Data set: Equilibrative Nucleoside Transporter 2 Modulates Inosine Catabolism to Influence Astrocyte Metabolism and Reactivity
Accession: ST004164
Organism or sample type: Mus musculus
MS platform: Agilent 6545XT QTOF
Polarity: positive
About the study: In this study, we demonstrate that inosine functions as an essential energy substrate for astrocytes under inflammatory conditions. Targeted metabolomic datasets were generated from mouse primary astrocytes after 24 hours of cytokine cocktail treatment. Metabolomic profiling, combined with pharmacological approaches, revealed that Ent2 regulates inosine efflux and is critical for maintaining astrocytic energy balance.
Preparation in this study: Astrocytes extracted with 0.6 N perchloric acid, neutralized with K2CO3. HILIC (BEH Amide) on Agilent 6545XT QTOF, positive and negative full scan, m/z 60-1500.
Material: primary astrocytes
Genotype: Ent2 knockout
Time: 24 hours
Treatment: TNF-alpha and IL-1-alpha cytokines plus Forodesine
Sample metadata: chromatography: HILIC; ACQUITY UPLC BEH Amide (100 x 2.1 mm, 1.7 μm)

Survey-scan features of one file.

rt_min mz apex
6.48 425.362 3.8e2
6.49 140.056 5.2e2
6.49 463.317 3.8e2
6.49 154.085 3.6e2
6.49 115.076 3.2e2
6.49 437.302 3.0e2
6.49 421.328 3.2e2
6.49 124.086 3.2e2
6.49 429.240 3.1e2
6.50 251.982 3.9e2
6.50 262.051 3.6e2
6.50 95.060 3.4e2
6.50 152.057 2.7e2
6.52 109.064 4.1e2
6.54 107.086 3.8e2
6.54 139.094 3.3e2
6.54 113.046 5.6e2
6.58 171.149 1.4e3
6.58 240.170 3.9e2
6.59 127.075 3.6e2
6.59 180.998 3.5e2
6.59 121.040 3.1e2
6.59 100.076 8.7e2
6.59 132.076 4.0e2
6.59 200.094 3.7e2
6.59 164.929 3.1e2
6.61 425.362 2.8e2
6.62 95.060 2.9e2
6.63 250.987 3.2e2
6.63 216.226 9.3e2
6.63 195.139 3.1e2
6.63 94.065 2.9e2
6.64 113.115 3.5e2
6.64 101.060 3.0e2
6.65 142.142 2.6e2
6.66 129.102 7.7e2
6.66 201.122 2.9e2
6.67 147.113 1.1e3
6.67 119.087 3.7e2
6.67 142.122 3.1e2
6.67 437.302 3.1e2
6.67 463.317 3.1e2
6.67 124.086 3.0e2
6.68 434.261 9.8e2
6.69 85.065 3.2e2
6.69 157.170 3.0e2
6.69 169.133 2.6e2
6.70 434.762 4.3e2
6.71 160.901 1.3e3
6.71 111.080 4.7e2
6.72 176.875 4.1e2
6.73 115.076 3.9e2
6.73 142.142 3.0e2
6.74 112.076 3.6e2
6.74 152.070 3.0e2
6.75 183.108 3.0e2
6.76 425.362 3.1e2
6.77 55.054 6.6e2
6.77 111.044 3.1e2
6.78 164.930 3.5e2
6.78 137.097 3.2e2
6.78 421.328 2.6e2
6.81 200.094 3.0e2
6.81 85.065 2.9e2
6.83 427.377 3.4e2
6.83 124.086 2.8e2
6.83 124.076 4.0e2
6.83 113.115 3.7e2
6.84 100.075 1.3e3
6.84 101.060 3.0e2
6.84 196.877 2.9e2
6.85 117.102 1.1e3
6.85 227.186 5.4e2
6.86 230.132 5.2e2
6.86 90.110 2.5e2
6.87 115.076 3.7e2
6.88 310.188 4.6e2
6.88 142.032 7.4e2
6.88 156.149 2.9e2
6.89 325.160 5.7e2
6.89 165.054 3.5e2
6.90 244.147 8.5e2
6.94 291.184 5.0e2
6.94 143.154 4.3e2
6.95 125.071 3.8e2
6.95 180.998 3.1e2
6.96 119.087 3.6e2
6.98 179.128 3.8e2
6.98 123.055 3.3e2
6.99 103.086 4.8e2
6.99 375.097 3.3e2
6.99 195.138 2.9e2
7.00 115.076 4.0e2
7.00 429.239 3.0e2
7.01 187.144 6.2e2
7.03 111.080 5.3e2
7.03 101.060 3.7e2
7.03 82.065 9.5e2
7.03 251.982 3.2e2
7.04 194.117 9.2e2
7.04 124.076 3.4e2
7.04 205.034 2.8e2
7.05 99.099 4.4e2
7.05 132.076 3.5e2
7.06 130.142 5.4e2
7.06 725.005 4.3e2
7.07 203.223 7.8e2
7.08 107.086 3.0e2
7.08 291.184 2.9e2
7.08 127.075 3.7e2
7.09 164.929 3.7e2
7.09 218.185 3.4e2
7.09 156.148 3.0e2
7.12 124.077 4.5e2
7.12 158.118 4.1e2
7.12 123.055 3.3e2
7.13 105.954 3.2e2
7.13 112.076 3.1e2
7.15 139.094 3.4e2
7.15 140.126 3.3e2
7.16 239.114 5.0e2
7.16 212.095 3.5e2
7.16 183.102 2.6e2
7.17 111.055 2.7e2
7.18 147.169 5.1e2
7.18 205.035 3.7e2
7.18 121.040 3.2e2
7.18 137.097 3.1e2
7.18 156.147 2.5e2
7.19 157.169 2.8e2
7.20 85.065 3.4e2
7.22 726.364 7.3e2
7.22 726.220 6.3e2
7.22 281.048 2.6e2
7.23 115.076 4.7e2
7.23 847.258 4.5e2
7.23 391.284 3.0e2
7.23 726.508 9.3e2
7.23 726.651 7.1e2
7.24 847.423 4.3e2
7.28 182.081 3.3e2
7.28 170.117 2.9e2
7.28 90.111 3.0e2
7.29 55.054 4.3e2
7.29 218.185 3.5e2
7.30 232.165 3.5e2
7.31 137.097 3.2e2
7.32 111.044 3.4e2
7.32 180.904 2.8e2
7.33 250.987 4.4e2
7.33 299.207 3.5e2
7.35 107.086 3.8e2
7.35 132.076 3.4e2
7.35 143.154 3.4e2
7.36 205.035 3.3e2
7.36 427.377 3.0e2
7.37 109.064 5.7e2
7.37 121.040 3.1e2
7.38 128.070 4.5e2
7.38 375.097 3.6e2
7.39 124.076 3.9e2
7.40 84.045 4.8e2
7.40 212.095 3.5e2
7.42 101.060 3.3e2
7.43 155.070 3.8e2
7.44 246.181 2.9e2
7.45 823.594 5.7e2
7.45 988.509 3.0e2
7.45 205.035 2.6e2
7.45 413.265 2.5e2
7.45 304.899 2.4e2
7.46 706.226 8.1e2
7.46 705.941 7.7e2
7.46 706.083 7.3e2
7.46 617.824 7.1e2
7.46 618.075 7.1e2
7.46 706.370 6.4e2
7.46 618.199 5.9e2
7.46 987.908 5.1e2
7.46 823.428 4.9e2
7.46 195.139 3.2e2
7.46 183.102 3.1e2
7.46 156.148 3.0e2
7.46 705.796 2.7e2
7.47 617.949 8.4e2
7.47 988.311 5.0e2
7.47 988.111 4.6e2
7.47 706.512 4.0e2
7.47 108.080 3.2e2
7.47 391.284 2.8e2
7.49 129.102 3.7e2
7.49 124.086 3.6e2
7.49 119.087 3.3e2
7.51 152.070 4.2e2
7.51 113.060 4.1e2
7.51 251.982 2.8e2
7.52 111.080 5.5e2
7.52 128.070 4.0e2
7.52 195.122 3.4e2
7.52 182.081 2.7e2
7.53 320.873 2.7e2
7.54 298.186 2.7e2
7.55 123.055 3.3e2
7.56 437.097 5.0e2
7.56 121.064 3.6e2
7.56 99.100 3.6e2
7.56 132.076 3.5e2
7.57 112.076 3.8e2
7.57 108.080 3.0e2
7.58 115.076 4.7e2
7.58 304.898 2.9e2
7.58 482.270 1.3e3
7.58 142.142 2.7e2
7.60 425.362 3.7e2
7.60 427.378 3.0e2
7.60 138.952 2.9e2
7.61 715.213 6.1e2
7.61 724.504 6.0e2
7.61 736.356 4.5e2
7.62 1002.499 1.2e3
7.62 841.085 1.1e3
7.62 1030.094 1.0e3
7.62 724.646 9.3e2
7.62 840.918 9.3e2
7.62 858.247 9.1e2
7.62 715.500 8.3e2
7.62 831.418 8.1e2
7.62 715.645 7.4e2
7.62 716.074 6.8e2
7.62 834.413 6.7e2
7.62 1029.693 6.7e2
7.62 1005.695 6.5e2
7.62 1014.700 6.4e2
7.62 715.789 6.3e2
7.62 1014.297 6.0e2
7.62 834.246 6.0e2
7.62 1014.099 5.9e2
7.62 871.578 5.9e2
7.62 713.791 5.7e2
7.62 1247.371 5.6e2
7.62 1013.696 4.9e2
7.62 862.917 4.9e2
7.62 281.048 4.7e2
7.62 1247.122 4.4e2
7.62 626.941 4.0e2
7.62 952.407 3.4e2
7.62 721.787 2.9e2
7.63 721.074 1.4e3
7.63 1001.095 1.4e3
7.63 721.219 1.3e3
7.63 624.318 1.3e3
7.63 1001.296 1.3e3
7.63 720.931 1.2e3
7.63 1001.496 1.2e3
7.63 716.217 1.0e3
7.63 621.946 9.9e2
7.63 1001.897 9.8e2
7.63 1029.894 9.5e2
7.63 715.357 9.5e2
7.63 1000.895 9.3e2
7.63 1001.699 8.8e2
7.63 736.072 8.7e2
7.63 736.214 8.0e2
7.63 721.504 8.0e2
7.63 1030.295 8.0e2
7.63 712.788 7.4e2
7.63 735.786 7.4e2
7.63 1005.494 7.1e2
7.63 713.648 6.9e2
7.63 724.791 6.8e2
7.63 715.931 6.5e2
7.63 845.250 6.1e2
7.63 858.081 5.9e2
7.63 624.568 5.9e2
7.63 1013.898 5.5e2
7.63 623.816 5.5e2
7.63 1241.124 5.5e2
7.63 1009.299 5.4e2
7.63 724.931 5.3e2
7.63 1014.500 5.2e2
7.63 1005.895 4.7e2
7.63 841.752 4.4e2
7.63 834.919 4.3e2
7.63 1034.894 4.3e2
7.63 1013.495 4.3e2
7.63 1005.296 4.2e2
7.63 1009.499 4.2e2
7.63 127.075 3.9e2
7.63 871.411 3.9e2
7.63 1035.092 3.8e2
7.63 837.914 3.6e2
7.63 718.784 3.4e2
7.63 739.499 3.3e2
7.63 730.795 3.3e2
7.63 840.751 3.3e2
7.63 735.640 3.3e2
7.63 869.754 3.0e2
7.63 391.284 2.9e2
7.63 721.361 1.1e3
7.63 735.928 8.1e2
7.63 862.582 6.4e2
7.63 862.750 5.3e2
7.63 779.429 4.9e2
7.63 721.647 4.7e2
7.63 730.937 4.4e2
7.63 1029.492 4.3e2
7.63 844.750 4.1e2
7.63 235.060 3.9e2
7.63 1008.897 3.8e2
7.63 375.098 3.5e2
7.63 627.067 3.2e2
7.64 626.814 4.8e2
7.64 359.123 4.4e2
7.64 156.961 3.3e2
7.65 182.081 3.3e2
7.66 205.035 3.6e2
7.67 142.142 3.4e2
7.68 124.077 4.2e2
7.68 425.362 2.7e2
7.68 139.075 4.3e2
7.68 156.148 2.9e2
7.69 143.154 4.4e2
7.69 108.080 3.0e2
7.70 128.070 4.0e2
7.71 137.097 3.9e2
7.71 251.982 3.5e2
7.71 101.060 3.5e2
7.71 123.055 3.1e2
7.71 111.044 2.7e2
7.72 116.071 3.5e2
7.72 100.076 3.1e2
7.72 195.122 2.7e2
7.73 712.220 1.1e3
7.73 830.920 5.4e2
7.74 712.506 7.2e2
7.74 712.649 5.1e2
7.74 712.793 3.7e2
7.74 119.087 3.3e2
7.75 712.364 1.2e3
7.75 712.076 7.5e2
7.75 830.754 4.7e2
7.75 229.155 4.2e2
7.75 831.088 3.4e2
7.76 147.169 4.1e2
7.76 121.040 3.0e2
7.78 165.054 2.9e2
7.78 182.082 3.1e2
7.79 132.076 2.9e2
7.80 206.653 5.3e2
7.80 95.060 2.8e2
7.81 125.071 3.5e2
7.82 129.102 3.9e2
7.82 112.076 3.5e2
7.82 205.035 2.9e2
7.82 202.105 2.4e2
7.83 55.054 4.1e2
7.83 195.122 3.4e2
7.83 320.873 2.8e2
7.84 100.076 3.4e2
7.85 152.070 4.1e2
7.85 119.087 3.2e2
7.86 200.095 3.3e2
7.86 90.110 2.8e2
7.87 375.098 2.6e2
7.87 170.117 2.7e2
7.88 153.138 3.6e2
7.90 112.076 3.4e2
7.91 98.975 5.3e2
7.92 156.149 3.2e2
7.92 123.117 2.8e2
7.94 159.168 9.4e2
7.94 195.122 3.4e2
7.94 425.362 3.0e2
7.94 105.954 2.4e2
7.95 182.082 3.2e2
7.95 391.284 2.5e2
7.97 79.054 4.3e2
7.97 55.054 4.3e2
7.97 715.061 3.7e2
7.98 955.188 4.9e2
7.99 124.076 4.1e2
8.00 115.076 3.5e2
8.00 427.378 2.7e2
8.02 781.609 6.4e2
8.02 200.095 3.8e2
8.02 779.794 1.4e3
8.02 1071.961 3.7e2
8.03 1071.711 5.9e2
8.03 250.987 4.5e2
8.05 857.271 8.9e2
8.05 125.071 4.4e2
8.05 165.054 2.8e2
8.06 714.478 7.0e2
8.06 779.975 6.1e2
8.06 781.701 6.0e2
8.06 123.055 3.4e2
8.06 195.138 3.3e2
8.06 320.874 2.8e2
8.07 99.099 4.2e2
8.07 714.561 1.0e3
